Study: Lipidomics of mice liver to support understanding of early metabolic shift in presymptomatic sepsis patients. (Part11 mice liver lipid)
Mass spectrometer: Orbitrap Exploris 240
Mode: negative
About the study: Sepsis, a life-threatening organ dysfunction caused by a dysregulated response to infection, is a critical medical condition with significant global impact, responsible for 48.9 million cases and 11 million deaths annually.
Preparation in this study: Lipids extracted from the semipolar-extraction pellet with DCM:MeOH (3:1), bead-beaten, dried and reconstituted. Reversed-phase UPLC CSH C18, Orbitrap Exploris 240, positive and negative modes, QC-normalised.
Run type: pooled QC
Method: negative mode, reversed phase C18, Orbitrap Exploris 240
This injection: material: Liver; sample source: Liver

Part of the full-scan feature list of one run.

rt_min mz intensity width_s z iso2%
12.08 1136.066 2.7e5 10 1 -
12.09 1003.170 7.8e5 13 1 50
12.09 1001.172 7.2e5 12 - -
12.09 781.558 3.7e5 12 - -
12.09 1092.060 3.1e5 11 1 75
12.09 1099.169 2.9e5 13 - -
12.09 803.104 1.9e5 11 1 -
12.10 965.195 8.0e5 13 - -
12.10 967.194 7.9e5 13 - -
12.10 1130.169 5.1e5 12 1 28
12.10 1091.063 2.3e5 11 - -
12.10 1128.042 1.6e5 9 1 87
12.11 877.138 1.8e5 20 - -
12.16 953.121 2.7e5 18 1 -
12.17 806.592 2.7e5 15 1 -
12.17 1051.186 2.1e5 16 1 -
12.21 207.837 2.7e5 23 - -
12.21 205.840 2.4e5 24 - -
12.21 215.868 2.3e5 3 - -
12.22 1028.159 9.9e5 12 1 24
12.27 1231.191 3.4e5 13 1 88
12.27 1153.187 2.3e5 12 1 -
12.27 1115.212 2.3e5 14 1 109
12.27 1229.205 1.8e5 12 1 -
12.27 1151.189 1.6e5 14 1 -
12.28 1161.218 2.0e5 13 1 -
12.44 1046.124 1.7e6 16 1 -
12.44 1044.126 1.3e6 16 - -
12.44 1036.096 8.3e5 16 1 67
12.44 1034.097 5.4e5 15 1 -
12.44 1040.090 2.3e5 16 1 -
12.44 235.926 2.2e5 3 - -
12.50 1085.214 3.3e5 10 - -
12.51 1009.234 6.0e5 12 - -
12.51 1061.141 2.3e5 11 - -
12.51 1144.131 2.3e5 16 1 -
12.52 855.659 5.0e5 12 - -
12.52 963.270 2.1e5 10 1 78
12.53 1087.213 3.0e5 10 1 23
12.54 1025.161 1.6e6 10 1 89
12.54 1007.235 6.4e5 11 1 -
12.54 1142.135 3.8e5 15 1 -
12.54 1063.137 3.3e5 9 1 43
12.54 1062.138 2.7e5 9 - -
12.54 1086.214 2.7e5 10 - -
12.55 1010.234 3.5e5 11 - -
12.55 856.662 2.7e5 14 1 -
12.55 1049.280 2.5e5 10 1 77
12.56 1045.127 1.2e6 15 - -
12.56 1048.123 9.1e5 16 1 -
12.56 1054.157 8.0e5 16 1 104
12.56 900.594 4.0e5 17 1 -
12.56 1039.093 2.8e5 16 - -
12.56 1064.189 2.6e5 10 - -
12.56 1066.191 2.1e5 9 - -
12.57 756.554 1.7e5 12 - -
12.58 1041.228 2.5e5 12 - -
12.58 1139.154 2.4e5 12 - -
12.58 962.564 2.1e5 16 1 -
12.58 1030.552 1.8e5 13 - -
12.61 1050.122 2.8e5 16 - -
12.61 1065.193 1.9e5 13 - -
12.65 1053.169 4.7e5 12 - -
12.65 1052.171 4.3e5 10 - -
12.66 1051.173 4.0e5 10 - -
12.67 1062.067 1.8e5 10 1 71
12.71 1132.141 1.6e5 10 1 68
12.73 896.154 3.8e5 18 - -
12.74 1095.056 5.2e5 12 - -
12.75 201.071 1.6e5 5 - -
12.77 1092.058 1.4e6 11 1 60
12.77 1102.088 1.2e6 11 1 51
12.77 1090.059 1.1e6 8 1 -
12.77 1100.089 1.0e6 12 1 -
12.77 1096.055 3.2e5 10 1 -
12.77 205.840 2.6e5 28 - -
12.77 1110.117 2.4e5 10 - -
12.77 207.837 2.3e5 29 - -
12.77 215.868 1.8e5 3 - -
12.78 434.872 1.7e5 149 - -
12.79 794.570 4.8e5 12 1 -
12.79 1024.178 3.9e5 15 - -
12.84 248.900 1.6e5 156 - -
12.93 610.541 2.8e5 13 - -
12.97 882.622 3.0e5 16 - -
12.98 1058.091 1.7e5 8 - -
13.00 1102.088 1.4e6 8 1 38
13.00 1100.089 1.2e6 8 1 -
13.00 1110.119 4.5e5 5 1 99
13.00 231.932 1.8e5 10 - -
13.01 1092.058 9.0e5 5 - -
13.01 1090.060 6.6e5 8 - -
13.01 1055.090 2.3e5 9 1 -
13.01 1151.023 1.7e5 6 - -
13.02 1095.057 4.1e5 8 - -
13.02 1152.020 2.8e5 7 1 77
13.03 1127.171 3.2e5 10 1 82
13.03 1057.093 3.0e5 7 - -
13.03 1055.166 2.7e5 9 1 -
13.04 1024.178 3.8e5 10 - -
13.04 1160.052 2.7e5 7 1 94
13.04 1053.166 2.5e5 10 - -
13.04 249.978 2.4e5 4 - -
13.04 1150.023 1.6e5 7 - -
13.06 1037.194 3.0e5 8 1 67
13.06 728.559 1.9e5 8 - -
13.06 1114.133 1.9e5 12 1 76
13.06 294.885 1.8e5 131 - -
13.07 878.144 1.6e6 7 - -
13.07 1061.139 1.2e6 8 1 -
13.07 880.142 3.4e5 7 1 19
13.07 1101.170 1.8e5 5 1 46
13.07 1057.225 1.7e5 21 - -
13.07 921.150 1.6e5 7 1 -
13.08 1088.150 5.5e5 8 1 79
13.08 807.103 1.9e5 7 1 -
13.09 1063.138 1.5e6 8 1 46
13.10 681.512 6.0e5 4 1 15
13.10 1180.202 5.4e5 5 1 -
13.10 1233.190 5.3e5 7 1 -
13.10 1151.188 4.9e5 5 1 -
13.10 753.473 4.4e5 4 1 -
13.10 570.846 2.0e5 4 - -
13.10 1093.149 1.7e5 7 - -
13.11 1230.205 7.7e5 6 1 -
13.11 1120.208 6.0e5 3 - -
13.11 754.339 3.4e5 5 1 -
13.11 1156.185 3.3e5 6 - -
13.11 1097.210 3.1e5 6 - -
13.11 752.340 3.0e5 5 1 -
13.11 1191.096 2.3e5 3 1 -
13.11 1218.138 2.0e5 7 1 82
13.11 680.515 1.7e5 4 - -
13.12 1222.189 4.2e5 5 - -
13.12 1289.171 3.9e5 4 1 -
13.12 1145.090 3.4e5 3 - -
13.12 1349.137 2.2e5 3 1 -
13.12 743.139 2.2e5 4 - -
13.12 339.200 2.1e5 9 - -
13.13 1236.145 1.2e6 5 1 66
13.13 1235.144 8.4e5 9 - -
13.13 683.172 6.1e5 3 - -
13.13 1213.156 5.3e5 3 1 -
13.13 684.173 4.5e5 3 1 -
13.13 1211.156 2.8e5 4 1 -
13.13 597.119 2.0e5 3 - -
13.15 1183.125 8.7e5 2 - -
13.16 304.914 1.1e6 174 - -
13.16 982.118 6.8e5 5 - -
13.17 858.623 1.6e6 7 1 -
13.17 1135.247 1.3e6 2 - -
13.17 1220.218 1.2e6 4 - -
13.17 1133.252 1.1e6 6 1 -
13.17 878.216 1.0e6 3 - -
13.17 1146.094 8.6e5 7 - -
13.17 227.497 8.3e5 5 - -
13.17 440.889 7.4e5 8 - -
13.17 310.931 7.2e5 8 - -
13.17 1219.216 6.5e5 6 - -
13.17 372.901 6.1e5 8 - -
13.19 935.112 1.7e6 5 1 83
13.19 983.116 9.6e5 5 - -
13.19 877.210 9.2e5 5 - -
13.20 953.123 1.5e6 5 1 109
13.20 1098.205 9.8e5 4 - -
13.20 922.151 8.3e5 3 - -
13.20 981.116 8.1e5 5 - -
13.20 227.493 7.7e5 5 - -
13.20 1124.271 6.3e5 4 - -
13.20 1212.260 6.1e5 6 - -
13.20 1113.250 5.6e5 7 - -
13.22 1221.190 8.8e5 10 - -
13.23 1223.186 9.9e5 11 1 -
13.23 1190.158 9.3e5 9 1 50
13.23 770.570 7.7e5 5 - -
13.23 1143.155 7.2e5 3 - -
13.23 1185.736 5.5e5 3 1 -
13.23 508.876 3.5e5 4 - -
13.23 1198.185 2.9e5 3 - -
13.24 1290.172 1.1e6 10 - -
13.24 1188.159 6.3e5 5 1 -
13.24 1181.122 4.2e5 4 - -
13.25 911.646 2.3e5 3 - -
13.25 832.605 1.6e5 5 - -
13.26 843.659 8.6e5 5 1 -
13.26 1211.156 6.3e5 16 - -
13.27 1291.168 1.4e6 14 1 -
13.27 1222.187 9.0e5 8 - -
13.27 862.557 6.0e5 4 1 -
13.27 1294.158 3.8e5 14 1 -
13.27 311.169 3.0e5 21 - -
13.27 1104.143 1.9e5 6 - -
13.27 294.885 1.8e5 14 - -
13.27 821.590 1.8e5 4 - -
13.27 644.850 1.7e5 8 - -
13.28 1212.156 8.4e5 18 1 87
13.28 949.163 7.1e5 6 1 -
13.28 1032.189 5.0e5 3 1 -
13.28 1058.226 3.9e5 5 1 81
13.28 493.242 3.6e5 14 - -
13.28 1057.225 3.4e5 4 - -
13.28 1044.186 2.6e5 13 - -
13.28 973.189 2.2e5 3 - -
13.28 339.200 1.9e5 14 - -
13.28 231.932 1.7e5 14 - -
13.28 1348.269 1.7e5 4 - -
13.29 817.644 8.2e5 5 1 -
13.29 1040.213 4.2e5 6 - -
13.29 1084.182 4.1e5 3 - -
13.29 952.156 3.5e5 8 - -
13.29 371.066 2.9e5 3 - -
13.29 885.633 2.2e5 3 - -
13.29 852.656 2.1e5 3 - -
13.30 1317.272 2.3e5 5 1 -
13.30 1274.248 2.1e5 3 - -
13.32 1039.210 3.6e5 6 - -
13.32 1146.099 2.1e5 3 - -
13.33 1042.199 3.7e5 8 - -
13.33 210.950 2.9e5 14 - -
13.33 1145.098 1.6e5 3 - -
13.33 1070.097 1.6e5 3 - -
13.34 1293.162 6.3e5 15 - -
13.34 609.557 2.2e5 6 - -
13.35 1181.205 6.0e5 5 - -
13.35 256.955 3.3e5 14 - -
13.36 688.588 2.4e5 3 - -
13.36 249.978 1.8e5 17 - -
13.37 1237.147 5.7e5 10 - -
13.37 817.157 2.9e5 7 - -
13.37 846.622 2.5e5 6 - -
13.37 998.078 2.1e5 6 - -
13.37 226.966 1.6e5 12 - -
13.38 1161.218 1.3e6 4 - -
13.38 771.573 3.8e5 4 - -
13.38 1160.055 3.8e5 5 1 90
13.38 966.129 2.7e5 4 - -
13.38 981.117 2.7e5 6 - -
13.38 996.079 2.1e5 16 - -
13.38 1125.053 1.8e5 4 - -
13.39 1084.150 1.4e6 5 - -
13.39 1239.164 4.5e5 13 1 71
13.39 1174.196 4.0e5 10 - -
13.39 1132.140 3.3e5 17 - -
13.39 1163.137 2.6e5 11 - -
13.39 1192.100 2.4e5 6 1 -
13.39 1243.167 1.6e5 5 - -
13.40 953.124 9.7e5 5 1 86
13.40 1234.184 7.2e5 9 - -
13.40 778.575 6.8e5 4 1 -
13.40 1093.150 6.1e5 6 1 103
13.40 1026.022 4.1e5 4 - -
13.40 1152.023 2.9e5 4 - -
13.40 1185.195 2.4e5 6 - -
13.40 1127.052 2.3e5 3 - -
13.40 1162.141 2.2e5 11 - -
13.40 828.589 2.1e5 3 - -
13.40 1014.097 1.7e5 6 - -
13.41 802.575 7.5e5 4 1 -
13.41 221.025 4.0e5 15 - -
13.41 1164.053 3.0e5 5 - -
13.41 942.206 2.7e5 3 - -
13.41 576.863 2.3e5 9 - -
13.42 743.138 1.0e6 4 1 63
13.42 1020.222 8.0e5 3 1 51
13.42 1181.190 6.1e5 12 1 -
13.42 833.187 3.7e5 3 - -
13.42 1251.195 2.1e5 4 - -
13.42 299.002 2.1e5 14 - -
13.42 1118.136 1.9e5 3 - -
13.45 995.259 8.4e5 3 1 75
13.45 446.905 3.1e5 16 - -
13.45 227.493 1.6e5 3 - -
13.46 1125.178 3.1e5 10 1 -
13.46 368.889 2.3e5 8 - -
13.48 1151.189 1.7e6 13 1 -
13.48 1024.178 1.3e6 6 - -
13.48 1090.059 4.2e5 5 1 -
13.48 1057.163 3.0e5 5 - -
13.48 1131.138 2.9e5 18 - -
13.49 1033.183 1.5e6 4 1 82
13.49 1037.195 9.7e5 4 1 83
13.49 1185.177 9.7e5 4 1 87
13.49 1092.059 7.2e5 5 1 52
13.49 1102.175 6.0e5 5 - -
13.49 1183.200 4.4e5 12 1 -
13.49 1127.177 3.8e5 7 1 -
13.49 973.190 3.8e5 3 - -
13.49 882.139 3.6e5 3 - -
13.49 966.325 3.5e5 3 - -
13.49 202.073 1.9e5 11 - -
13.49 232.915 1.8e5 14 - -
13.50 1102.088 9.9e5 5 1 54
13.50 1100.092 8.4e5 5 1 -
13.50 1110.118 3.2e5 6 - -
13.50 514.893 3.2e5 12 - -
13.50 1219.135 2.2e5 14 - -
13.51 1269.227 4.4e5 5 - -
13.51 1303.206 2.3e5 3 - -
13.51 1429.121 2.0e5 5 - -
13.51 1325.198 2.0e5 3 - -
13.51 300.902 1.9e5 18 - -
13.52 964.211 8.0e5 3 - -
13.52 461.116 3.2e5 3 - -
13.53 834.189 8.8e5 3 1 44
13.53 833.189 8.8e5 4 - -
13.53 639.127 6.7e5 3 - -
13.53 1277.101 4.5e5 3 1 -
13.53 521.083 3.7e5 3 - -
13.54 1268.228 6.5e5 5 - -
13.54 378.918 5.7e5 22 - -
13.54 325.184 3.2e5 21 - -
13.55 1040.209 5.4e5 3 - -
13.55 850.112 2.0e5 8 - -
13.56 950.165 1.1e6 3 - -
13.56 949.164 1.1e6 3 - -
13.58 921.150 1.2e6 3 1 93
13.59 201.071 1.3e6 5 - -
13.59 1071.168 1.2e6 7 1 98
13.59 847.646 1.0e6 3 - -
13.59 1222.185 7.7e5 3 - -
13.59 1055.620 7.6e5 5 - -
13.60 987.632 8.0e5 5 1 -
13.60 567.088 7.6e5 5 - -
13.60 1287.280 7.1e5 3 1 -
13.60 1198.281 6.7e5 4 - -
13.60 293.577 4.9e5 3 - -
13.61 1174.117 1.7e6 3 3 -
13.61 203.074 1.7e6 4 - -
13.61 299.044 1.6e6 3 - -
13.61 227.496 1.0e6 4 - -
13.61 993.650 9.9e5 6 1 -
13.61 1160.161 8.6e5 6 - -
13.61 1251.193 8.4e5 6 - -
13.61 937.109 8.4e5 7 - -
13.61 935.112 8.2e5 7 - -
13.61 1009.130 8.1e5 10 - -
13.61 1132.133 7.7e5 5 1 -
13.61 293.827 6.8e5 3 - -
13.61 1235.140 6.6e5 5 - -
13.61 916.636 5.2e5 3 - -
13.62 1074.168 6.1e5 7 - -
13.63 908.228 9.0e5 3 - -
13.63 595.121 7.5e5 3 - -
13.63 639.127 7.4e5 3 - -
13.63 848.648 5.9e5 5 - -
13.64 967.634 6.5e5 4 - -
13.64 1273.206 4.5e5 3 1 -
13.65 1290.173 7.4e5 7 - -
13.65 1010.130 6.9e5 8 - -
13.65 1184.201 4.7e5 3 1 56
13.65 1262.178 3.2e5 5 1 -
13.66 1151.189 1.8e6 5 1 -
13.66 1264.177 4.9e5 5 - -
13.66 1213.157 4.5e5 8 1 -
13.66 860.638 4.2e5 7 1 -
13.66 1182.199 4.2e5 3 1 -
13.66 1212.155 3.5e5 7 - -
13.66 850.111 2.5e5 9 - -
13.66 727.108 2.5e5 3 - -
13.67 1255.149 3.5e5 4 1 -
13.67 1293.162 3.2e5 5 1 -
13.67 1277.198 3.0e5 3 - -
13.67 1387.163 1.7e5 6 1 -
13.68 1227.221 3.8e5 4 1 -
13.68 1130.263 2.5e5 3 1 60
13.68 1366.174 1.8e5 12 - -
13.70 1371.148 3.6e5 7 1 -
13.70 1325.106 3.5e5 5 - -
13.70 256.955 2.8e5 15 - -
13.70 780.591 2.3e5 5 - -
13.71 206.973 1.4e6 16 - -
13.71 1292.168 4.4e5 8 - -
13.71 683.528 3.6e5 3 - -
13.71 1099.273 2.5e5 16 - -
13.71 1222.191 2.2e5 5 1 86
13.71 1440.189 2.0e5 13 1 -
13.71 1147.182 1.6e5 6 - -
13.72 221.025 3.4e5 16 - -
13.72 300.902 1.8e5 10 - -
13.72 1069.097 1.6e5 14 - -
13.73 1066.224 1.1e6 3 1 46
13.73 1207.060 1.0e6 4 1 39
13.73 1065.223 9.7e5 3 - -
13.73 1206.062 7.8e5 5 - -
13.73 1205.060 5.9e5 5 - -
13.73 1251.068 3.6e5 5 - -
13.73 1380.223 3.5e5 16 - -
13.73 1295.109 3.4e5 5 1 -
13.73 1329.198 3.3e5 14 - -
13.73 210.950 2.7e5 14 - -
13.73 372.901 2.0e5 14 - -
13.73 1084.149 1.9e5 3 - -
13.74 1252.067 4.6e5 4 1 65
13.74 1382.217 2.7e5 14 - -
13.74 1441.075 2.0e5 3 - -
13.74 341.048 1.9e5 13 - -
13.75 977.231 6.1e5 5 - -
13.75 1086.218 3.2e5 5 1 67
13.75 1085.217 2.7e5 5 - -
13.75 343.995 2.0e5 14 - -
